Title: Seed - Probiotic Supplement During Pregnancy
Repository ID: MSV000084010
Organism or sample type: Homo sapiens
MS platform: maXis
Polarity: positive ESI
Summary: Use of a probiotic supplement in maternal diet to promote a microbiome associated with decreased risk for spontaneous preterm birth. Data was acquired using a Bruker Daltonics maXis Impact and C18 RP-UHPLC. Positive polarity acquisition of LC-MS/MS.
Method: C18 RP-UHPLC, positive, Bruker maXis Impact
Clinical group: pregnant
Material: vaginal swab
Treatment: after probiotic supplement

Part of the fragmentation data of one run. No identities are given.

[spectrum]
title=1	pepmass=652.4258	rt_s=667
m/z          INTENSITY
=========================
174.0730     2
191.0238     5
247.0404     2
249.0645     3
337.1060     6
365.1495     2
505.3427     4
648.4404     12
648.7745     55
649.1100     100
649.4439     43
649.7811     17
650.1151     4

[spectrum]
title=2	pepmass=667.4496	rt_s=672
m/z          INTENSITY
=========================
117.9618     5
648.1084     11
648.4383     16
648.7823     6
649.1110     5
665.5699     7
667.4532     100

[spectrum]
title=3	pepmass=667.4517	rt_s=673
m/z          INTENSITY
=========================
648.1018     4
649.1002     4
664.4561     4
665.5601     8
667.4520     100

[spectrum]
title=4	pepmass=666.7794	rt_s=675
m/z          INTENSITY
=========================
337.1081     4
648.1008     11
648.4344     6
663.4708     4
666.7799     100

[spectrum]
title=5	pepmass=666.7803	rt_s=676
m/z          INTENSITY
=========================
409.2697     7
467.3070     5
621.4119     4
648.4376     4
663.4730     6
666.7792     100

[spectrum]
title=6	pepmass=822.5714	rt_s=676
m/z          INTENSITY
=========================
117.0938     4
764.1932     5
764.5333     7
822.5654     100

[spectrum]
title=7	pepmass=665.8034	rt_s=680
m/z          INTENSITY
=========================
107.9684     73
438.2916     97
467.3115     95
496.3228     95
563.3774     83
627.9172     69
659.4417     74
662.5898     68
663.4568     100

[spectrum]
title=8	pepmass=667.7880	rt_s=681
m/z          INTENSITY
=========================
666.7854     3
667.0419     1
667.1208     2
667.4532     91
667.6284     1
667.7885     100
667.9161     1
668.0258     1
668.1221     66

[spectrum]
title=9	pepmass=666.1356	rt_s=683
m/z          INTENSITY
=========================
117.9612     73
135.0068     98
311.2982     79
380.2483     70
380.7473     82
409.2623     69
438.2896     95
438.7892     74
467.3112     100
525.3533     64
663.3015     63
663.4716     83
664.4703     76

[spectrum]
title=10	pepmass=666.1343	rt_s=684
m/z          INTENSITY
=========================
186.1236     59
273.1884     54
389.2517     61
409.2648     65
438.2848     61
439.2966     52
447.2976     56
467.3065     100
496.3270     76
505.3376     75
525.3517     52
621.4200     61
662.1129     80
662.4116     50
662.5137     52
663.0818     73

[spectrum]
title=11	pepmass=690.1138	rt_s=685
m/z          INTENSITY
=========================
667.4498     95
667.7861     100
668.1227     68
668.4512     34
668.7789     8
669.1243     5
686.4595     7
686.7986     19
687.1313     17
687.4758     12

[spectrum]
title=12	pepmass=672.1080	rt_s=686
m/z          INTENSITY
=========================
667.4532     3
667.7946     8
668.1242     21
668.3990     3
668.4578     100
668.7919     99
669.1254     42
669.4607     14
669.5536     2
669.8065     4
670.4647     3
672.1122     6

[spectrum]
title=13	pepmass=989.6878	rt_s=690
m/z          INTENSITY
=========================
989.6812     92
990.1862     100

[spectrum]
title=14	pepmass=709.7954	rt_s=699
m/z          INTENSITY
=========================
80.9513      7
129.9900     6
158.9675     6
200.9515     10
216.9194     5
226.9531     17
365.1402     6
686.8032     100
687.0319     6
687.1307     97
687.4680     92
687.8063     37
688.1357     14
706.8129     6
707.1639     22
707.4935     5
708.1677     28

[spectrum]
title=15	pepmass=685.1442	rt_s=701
m/z          INTENSITY
=========================
129.9864     58
175.1348     100
226.9559     93
300.2931     55
351.2274     55
380.2497     92
429.2894     55
467.3027     50
496.3264     83
505.3354     66
525.3614     66
648.6242     69
667.6509     61
679.4833     84
682.0898     54
682.2487     61

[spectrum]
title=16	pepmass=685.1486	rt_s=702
m/z          INTENSITY
=========================
90.9784      35
158.9672     35
216.9261     70
226.9550     100
264.2711     49
380.7421     35
496.3370     72
561.3712     43
621.4124     34
674.5408     39
683.5055     36
685.1578     35

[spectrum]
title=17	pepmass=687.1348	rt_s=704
m/z          INTENSITY
=========================
685.4379     1
687.1350     100

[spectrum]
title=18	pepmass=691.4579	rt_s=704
m/z          INTENSITY
=========================
129.9911     3
158.9669     4
226.9520     4
687.1315     6
687.4707     17
687.8030     100
688.1370     86
688.4711     34
688.8093     11
689.1474     4
691.4559     6

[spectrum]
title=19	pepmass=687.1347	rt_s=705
m/z          INTENSITY
=========================
685.4373     1
687.1345     100

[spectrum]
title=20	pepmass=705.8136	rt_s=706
m/z          INTENSITY
=========================
90.9773      5
132.9922     3
158.9672     6
200.9539     4
226.9531     15
265.9618     4
686.8006     77
687.1343     100
687.4705     37
687.8022     23
688.1365     4
705.8066     27

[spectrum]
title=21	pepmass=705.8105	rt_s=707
m/z          INTENSITY
=========================
158.9668     10
226.9507     19
686.7986     94
687.1351     100
687.4678     42
687.8039     40
688.1328     6
705.8100     52

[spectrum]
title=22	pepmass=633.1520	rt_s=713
m/z          INTENSITY
=========================
82.9433      5
158.9685     5
226.9559     12
633.1506     100

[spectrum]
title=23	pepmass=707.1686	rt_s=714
m/z          INTENSITY
=========================
158.9645     9
216.9211     4
226.9549     10
265.9659     5
365.1324     4
686.6574     3
686.8004     66
687.0613     3
687.1329     82
687.4679     61
687.8022     15
688.1191     3
705.4749     34
707.1698     100

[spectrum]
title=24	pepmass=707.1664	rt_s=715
m/z          INTENSITY
=========================
90.9788      7
129.9898     6
200.9543     8
216.9293     3
226.9542     7
265.9631     4
365.1414     7
686.8013     78
687.1363     100
687.4673     42
687.7997     17
705.4747     59
707.1627     58

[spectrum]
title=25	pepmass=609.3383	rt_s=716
m/z          INTENSITY
=========================
90.9802      9
117.9619     7
129.9916     8
135.0044     6
158.9654     10
200.9549     10
283.2698     6
607.3223     49
609.3377     100

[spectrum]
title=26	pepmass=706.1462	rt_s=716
m/z          INTENSITY
=========================
129.9911     3
200.9542     4
226.9558     7
265.9697     7
686.8019     58
687.1326     52
687.4725     25
687.8085     10
688.1456     6
706.1485     100

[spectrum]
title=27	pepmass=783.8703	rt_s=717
m/z          INTENSITY
=========================
158.9624     7
226.9513     8
687.1316     5
781.1857     18
782.1882     12
783.8694     100

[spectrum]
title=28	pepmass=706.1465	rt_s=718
m/z          INTENSITY
=========================
129.9901     4
158.9658     8
200.9522     4
226.9525     10
265.9687     4
683.5989     5
686.7949     21
687.1392     24
687.4714     18
687.8077     6
706.1469     100

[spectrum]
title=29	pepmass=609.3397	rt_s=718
m/z          INTENSITY
=========================
158.9675     5
226.9532     5
270.9808     4
607.3254     7
609.3422     100

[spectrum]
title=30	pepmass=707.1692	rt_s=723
m/z          INTENSITY
=========================
90.9769      3
158.9659     4
200.9510     4
226.9547     5
265.9673     5
365.1435     3
618.4827     3
686.8025     14
687.1348     20
687.4701     13
687.8147     3
705.4780     33
707.1615     100
